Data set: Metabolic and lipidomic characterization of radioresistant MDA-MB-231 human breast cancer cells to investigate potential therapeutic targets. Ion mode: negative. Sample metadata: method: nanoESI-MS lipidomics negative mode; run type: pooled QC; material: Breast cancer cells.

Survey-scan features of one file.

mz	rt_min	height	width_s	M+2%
534.7	1.00	9.8e3	2	-
565.8	1.00	8.7e3	5	-
788.6	1.00	1.1e4	1	-
584.3	1.00	1.1e4	1	-
585.2	1.00	1.4e4	4	-
584.6	1.01	1.4e4	3	-
536.6	1.01	1.2e4	2	-
558.8	1.01	8.3e3	4	-
564.4	1.01	1.3e4	7	-
563.3	1.01	1.8e4	2	-
788.2	1.01	1.3e4	5	-
562.4	1.02	1.1e4	3	-
584.8	1.02	1.7e4	21	-
760.3	1.02	9.3e3	3	-
586.8	1.03	1.0e4	4	-
761.3	1.03	7.8e3	4	-
583.0	1.03	8.0e3	18	-
565.1	1.04	1.4e4	5	-
786.1	1.04	1.4e4	11	-
536.2	1.05	1.2e4	13	-
609.0	1.05	7.5e3	5	-
747.6	1.05	8.3e3	11	-
561.4	1.05	9.9e3	15	-
788.4	1.06	1.2e4	3	-
610.2	1.06	8.1e3	12	-
587.0	1.06	9.3e3	9	-
536.0	1.07	8.1e3	8	-
608.7	1.07	7.5e3	15	-
562.2	1.07	9.5e3	3	-
558.9	1.07	7.9e3	5	-
584.6	1.07	1.4e4	2	-
885.6	1.07	1.1e4	6	-
593.8	1.07	8.7e3	1	-
788.3	1.07	1.3e4	10	-
594.2	1.08	1.2e4	11	-
561.7	1.08	8.6e3	12	-
585.9	1.08	1.1e4	12	-
608.7	1.08	8.3e3	21	-
584.2	1.09	1.0e4	7	-
537.1	1.09	1.6e4	7	-
565.3	1.09	1.4e4	1	-
535.4	1.09	1.0e4	3	-
562.8	1.09	1.9e4	3	-
608.2	1.09	7.9e3	5	-
788.0	1.10	1.1e4	4	-
807.9	1.10	7.7e3	4	-
760.0	1.10	1.0e4	7	-
594.2	1.10	1.2e4	7	-
785.2	1.10	8.2e3	9	-
564.9	1.11	1.5e4	8	-
788.5	1.11	1.3e4	8	-
564.3	1.11	1.2e4	2	-
562.0	1.11	9.9e3	17	-
885.6	1.11	1.1e4	4	-
558.9	1.11	7.7e3	10	-
747.8	1.11	7.4e3	1	-
759.8	1.11	8.8e3	4	-
787.4	1.12	1.1e4	10	-
566.2	1.12	9.6e3	10	-
807.4	1.12	8.3e3	9	-
610.6	1.12	8.2e3	18	-
586.5	1.12	1.0e4	20	-
585.0	1.12	1.6e4	3	-
788.3	1.12	1.4e4	2	-
534.8	1.12	8.4e3	3	-
535.1	1.12	1.1e4	12	-
608.7	1.13	8.2e3	25	-
563.0	1.13	2.1e4	5	-
582.4	1.14	7.4e3	15	-
760.5	1.14	8.9e3	1	-
565.1	1.14	1.4e4	3	-
566.2	1.14	1.0e4	4	-
539.1	1.14	7.9e3	15	-
610.9	1.14	7.7e3	8	-
562.3	1.15	1.2e4	4	-
565.4	1.15	1.2e4	1	-
587.2	1.15	8.3e3	6	-
564.1	1.15	1.4e4	2	-
885.6	1.15	1.1e4	5	-
536.0	1.15	1.1e4	15	-
586.0	1.15	9.2e3	15	-
558.9	1.16	7.8e3	14	-
564.8	1.16	1.1e4	1	-
584.2	1.17	8.9e3	2	-
616.0	1.17	7.4e3	19	-
785.5	1.17	1.1e4	1	-
586.5	1.17	1.0e4	5	-
747.6	1.17	1.1e4	6	-
807.7	1.17	8.7e3	8	-
786.3	1.17	1.5e4	6	-
565.1	1.17	1.4e4	3	-
562.3	1.17	1.0e4	2	-
786.8	1.17	9.8e3	3	-
887.6	1.17	7.8e3	3	-
563.8	1.17	1.1e4	3	-
611.1	1.17	7.5e3	6	-
584.9	1.18	1.6e4	12	-
537.2	1.18	1.6e4	1	-
610.3	1.18	7.6e3	4	-
760.2	1.18	9.6e3	9	-
786.1	1.18	1.4e4	23	-
594.2	1.18	1.3e4	9	-
786.6	1.19	9.4e3	1	-
582.9	1.20	7.6e3	10	-
535.1	1.20	1.3e4	8	-
785.4	1.20	9.1e3	3	-
583.8	1.20	7.5e3	2	-
565.4	1.20	1.1e4	1	-
566.2	1.20	9.1e3	3	-
807.4	1.20	7.9e3	4	-
747.6	1.20	7.8e3	7	-
760.2	1.20	1.2e4	3	-
586.1	1.21	8.5e3	2	-
563.1	1.21	2.0e4	9	-
537.0	1.21	1.7e4	10	-
788.3	1.21	1.3e4	10	-
787.7	1.21	1.1e4	21	-
885.6	1.21	9.5e3	1	-
564.0	1.22	1.5e4	9	-
536.3	1.22	8.9e3	8	-
561.2	1.22	7.9e3	1	-
568.1	1.22	7.4e3	4	-
789.0	1.22	1.0e4	1	-
565.9	1.22	7.4e3	3	-
787.4	1.22	8.1e3	4	-
562.4	1.23	1.1e4	2	-
596.2	1.23	7.5e3	4	-
587.0	1.23	1.0e4	4	-
563.7	1.23	1.1e4	1	-
584.0	1.23	8.9e3	6	-
568.2	1.23	7.4e3	5	-
760.3	1.24	1.0e4	7	-
565.9	1.24	8.1e3	2	-
562.1	1.24	1.1e4	7	-
609.0	1.24	7.4e3	7	-
759.7	1.24	8.5e3	4	-
564.9	1.24	1.4e4	8	-
885.5	1.24	1.1e4	3	-
561.2	1.25	9.4e3	25	-
787.3	1.25	9.4e3	20	-
786.2	1.25	1.4e4	3	-
564.3	1.25	1.4e4	4	-
586.7	1.26	9.4e3	1	-
887.6	1.26	7.7e3	6	-
585.9	1.27	8.6e3	9	-
536.5	1.27	7.6e3	3	-
565.0	1.27	1.7e4	15	-
586.7	1.27	8.9e3	7	-
537.0	1.27	1.6e4	6	-
594.2	1.27	1.2e4	9	-
788.4	1.27	1.5e4	11	-
535.0	1.27	1.4e4	11	-
608.3	1.27	7.6e3	19	-
562.7	1.28	1.7e4	2	-
885.6	1.28	1.2e4	6	-
786.4	1.28	1.5e4	15	-
596.1	1.28	8.0e3	3	-
785.1	1.28	7.6e3	5	-
561.3	1.29	9.6e3	11	-
566.1	1.29	9.4e3	6	-
584.8	1.29	1.6e4	7	-
593.9	1.29	1.0e4	2	-
807.7	1.29	8.3e3	13	-
586.5	1.29	7.7e3	1	-
788.6	1.30	1.2e4	3	-
584.6	1.30	1.2e4	1	-
887.5	1.30	7.9e3	4	-
594.4	1.30	1.0e4	2	-
585.6	1.30	8.2e3	2	-
536.0	1.31	9.3e3	7	-
562.9	1.31	2.0e4	4	-
608.8	1.31	7.6e3	2	-
565.2	1.32	1.2e4	1	-
586.7	1.32	8.4e3	1	-
616.1	1.32	8.3e3	10	-
760.7	1.32	7.6e3	3	-
610.0	1.32	7.4e3	11	-
563.7	1.32	1.1e4	1	-
566.4	1.32	8.5e3	1	-
786.1	1.33	1.5e4	9	-
562.2	1.33	1.1e4	5	-
563.2	1.33	1.9e4	6	-
564.0	1.33	1.4e4	5	-
887.7	1.33	8.0e3	5	-
537.3	1.33	1.2e4	1	-
587.0	1.33	1.1e4	7	-
760.1	1.33	9.8e3	8	-
582.6	1.33	7.6e3	7	-
785.6	1.33	1.2e4	2	-
584.2	1.33	9.3e3	2	-
609.2	1.33	7.7e3	7	-
562.2	1.34	1.0e4	6	-
610.3	1.34	8.0e3	21	-
585.1	1.34	1.4e4	4	-
760.2	1.34	1.1e4	14	-
786.0	1.34	1.5e4	19	-
586.5	1.35	7.5e3	2	-
788.7	1.35	1.2e4	1	-
584.0	1.35	7.9e3	4	-
788.0	1.36	1.1e4	8	-
536.1	1.36	8.8e3	9	-
611.0	1.36	7.9e3	22	-
596.4	1.36	7.6e3	4	-
760.5	1.36	8.7e3	3	-
562.9	1.36	1.9e4	2	-
564.1	1.36	1.5e4	8	-
594.2	1.36	1.3e4	6	-
558.9	1.36	8.4e3	11	-
584.8	1.37	1.6e4	2	-
564.7	1.37	1.1e4	2	-
562.3	1.37	9.8e3	3	-
885.6	1.37	1.0e4	1	-
608.9	1.37	7.9e3	14	-
596.1	1.37	7.5e3	4	-
563.0	1.37	1.9e4	7	-
759.7	1.37	8.3e3	4	-
786.7	1.38	1.3e4	17	-
586.8	1.38	9.8e3	2	-
787.1	1.38	8.1e3	1	-
887.7	1.38	7.6e3	1	-
563.2	1.39	1.8e4	1	-
593.7	1.39	7.5e3	1	-
564.2	1.39	1.4e4	7	-
785.3	1.39	9.1e3	3	-
560.9	1.39	8.5e3	5	-
788.4	1.40	1.2e4	3	-
885.6	1.40	1.1e4	4	-
563.7	1.40	1.1e4	2	-
566.5	1.40	7.4e3	1	-
786.2	1.41	1.4e4	2	-
562.2	1.41	1.6e4	8	-
760.4	1.41	9.6e3	3	-
885.6	1.42	1.0e4	6	-
887.6	1.42	7.5e3	2	-
586.4	1.42	7.8e3	3	-
566.0	1.43	9.7e3	9	-
534.8	1.43	9.3e3	1	-
584.8	1.43	1.6e4	5	-
786.4	1.43	1.4e4	2	-
536.2	1.43	9.8e3	6	-
587.5	1.43	8.3e3	5	-
561.6	1.43	8.9e3	12	-
787.5	1.44	9.3e3	9	-
562.7	1.44	1.5e4	1	-
537.0	1.44	1.6e4	10	-
596.1	1.44	8.0e3	9	-
785.7	1.44	1.2e4	4	-
563.3	1.45	1.8e4	2	-
535.1	1.45	1.2e4	17	-
566.2	1.45	8.9e3	7	-
610.5	1.45	8.3e3	16	-
788.5	1.45	1.3e4	4	-
608.2	1.45	7.6e3	6	-
585.1	1.46	1.6e4	9	-
609.1	1.46	7.9e3	7	-
584.4	1.46	1.3e4	4	-
594.3	1.46	1.0e4	1	-
760.5	1.46	9.7e3	1	-
561.0	1.47	9.3e3	13	-
786.7	1.47	1.1e4	3	-
534.7	1.47	8.9e3	2	-
537.0	1.47	1.5e4	3	-
594.2	1.47	1.3e4	7	-
785.6	1.47	1.2e4	2	-
562.1	1.47	1.3e4	8	-
563.0	1.48	2.1e4	9	-
788.1	1.48	9.8e3	2	-
587.2	1.48	8.4e3	2	-
616.0	1.48	7.6e3	9	-
563.9	1.49	1.3e4	6	-
760.5	1.49	9.4e3	1	-
584.5	1.49	1.3e4	1	-
586.0	1.49	9.4e3	12	-
561.4	1.49	8.2e3	3	-
559.0	1.49	8.0e3	15	-
564.7	1.49	1.2e4	2	-
536.1	1.49	8.4e3	7	-
534.7	1.50	9.6e3	3	-
587.3	1.50	7.8e3	2	-
535.4	1.50	9.1e3	1	-
563.7	1.50	1.1e4	3	-
760.1	1.50	1.1e4	14	-
596.2	1.50	7.7e3	9	-
584.0	1.51	9.1e3	5	-
583.2	1.51	7.6e3	14	-
565.1	1.51	1.4e4	10	-
594.2	1.51	1.3e4	3	-
585.7	1.51	9.4e3	7	-
537.2	1.51	1.5e4	1	-
584.5	1.51	1.3e4	3	-
786.2	1.52	1.6e4	5	-
586.6	1.52	7.9e3	4	-
536.3	1.52	9.4e3	14	-
785.4	1.52	8.8e3	3	-
537.0	1.52	1.6e4	6	-
586.9	1.52	1.0e4	14	-
786.8	1.53	1.0e4	1	-
584.8	1.53	1.6e4	1	-
562.0	1.53	1.1e4	7	-
587.0	1.53	1.0e4	3	-
594.2	1.54	1.2e4	4	-
788.7	1.54	1.0e4	1	-
585.2	1.54	1.5e4	1	-
563.8	1.55	1.2e4	3	-
585.0	1.55	1.6e4	6	-
788.4	1.55	1.4e4	6	-
584.4	1.55	1.2e4	2	-
561.7	1.55	7.7e3	2	-
539.0	1.55	7.8e3	5	-
561.4	1.56	9.4e3	13	-
785.2	1.56	7.5e3	6	-
608.8	1.57	8.1e3	17	-
885.7	1.57	9.0e3	1	-
586.1	1.57	9.6e3	8	-
787.6	1.57	9.3e3	7	-
586.6	1.57	9.2e3	6	-
747.6	1.57	8.6e3	7	-
537.0	1.58	1.6e4	6	-
564.1	1.58	1.4e4	10	-
885.6	1.58	1.2e4	9	-
585.4	1.58	1.1e4	1	-
584.4	1.58	1.2e4	6	-
587.1	1.58	9.7e3	5	-
560.8	1.58	7.9e3	6	-
535.3	1.59	1.1e4	3	-
564.7	1.59	9.7e3	1	-
747.5	1.59	7.9e3	4	-
565.8	1.59	7.7e3	8	-
616.2	1.59	7.7e3	1	-
565.3	1.60	1.2e4	2	-
610.8	1.60	8.8e3	12	-
788.2	1.60	1.2e4	4	-
566.1	1.60	1.0e4	9	-
584.9	1.61	1.6e4	11	-
885.6	1.61	1.1e4	5	-
607.0	1.61	7.7e3	8	-
760.1	1.61	1.1e4	11	-
787.5	1.61	9.3e3	9	-
565.0	1.62	1.5e4	8	-
616.1	1.62	8.5e3	12	-
759.9	1.62	1.0e4	6	-
610.1	1.62	8.1e3	7	-
585.2	1.63	1.3e4	2	-
608.2	1.63	7.6e3	17	-
565.1	1.63	1.4e4	2	-
535.0	1.63	1.2e4	7	-
564.4	1.63	1.3e4	1	-
594.4	1.63	1.2e4	1	-
587.1	1.63	8.8e3	1	-
807.8	1.63	8.8e3	7	-
561.1	1.63	8.7e3	8	-
578.1	1.63	8.1e3	4	-
582.9	1.64	8.1e3	15	-
594.1	1.64	1.2e4	9	-
608.8	1.64	8.1e3	3	-
586.8	1.65	1.0e4	7	-
562.5	1.65	1.4e4	2	-
564.2	1.65	1.4e4	10	-
596.2	1.65	8.0e3	7	-
615.9	1.65	7.4e3	9	-
565.1	1.66	1.5e4	1	-
566.0	1.66	9.3e3	5	-
586.4	1.66	8.3e3	4	-
559.1	1.66	8.0e3	3	-
611.3	1.66	7.6e3	4	-
534.9	1.66	1.2e4	11	-
539.1	1.66	8.0e3	2	-
785.2	1.66	8.0e3	5	-
563.2	1.66	2.0e4	1	-
785.9	1.66	1.6e4	17	-
584.4	1.66	1.4e4	6	-
885.6	1.67	1.1e4	5	-
563.0	1.67	2.1e4	9	-
786.6	1.67	1.1e4	1	-
587.0	1.67	9.8e3	6	-
535.9	1.67	7.8e3	8	-
535.2	1.67	1.3e4	12	-
537.0	1.68	1.5e4	9	-
760.5	1.68	1.2e4	12	-
789.4	1.68	7.8e3	9	-
564.2	1.68	1.4e4	2	-
564.8	1.68	1.2e4	3	-
561.4	1.68	8.1e3	1	-
566.1	1.68	8.5e3	1	-
788.5	1.68	1.4e4	7	-
785.4	1.68	1.2e4	5	-
610.5	1.68	8.3e3	29	-
558.6	1.68	7.4e3	11	-
563.0	1.69	2.0e4	7	-
561.6	1.69	9.6e3	12	-
561.1	1.69	9.8e3	5	-
562.3	1.70	1.0e4	4	-
585.9	1.70	9.9e3	18	-
561.1	1.70	8.7e3	8	-
760.3	1.70	9.1e3	2	-
578.1	1.70	7.7e3	5	-
585.0	1.70	1.4e4	1	-
887.6	1.70	7.8e3	4	-
786.3	1.71	1.5e4	17	-
747.6	1.71	9.2e3	10	-
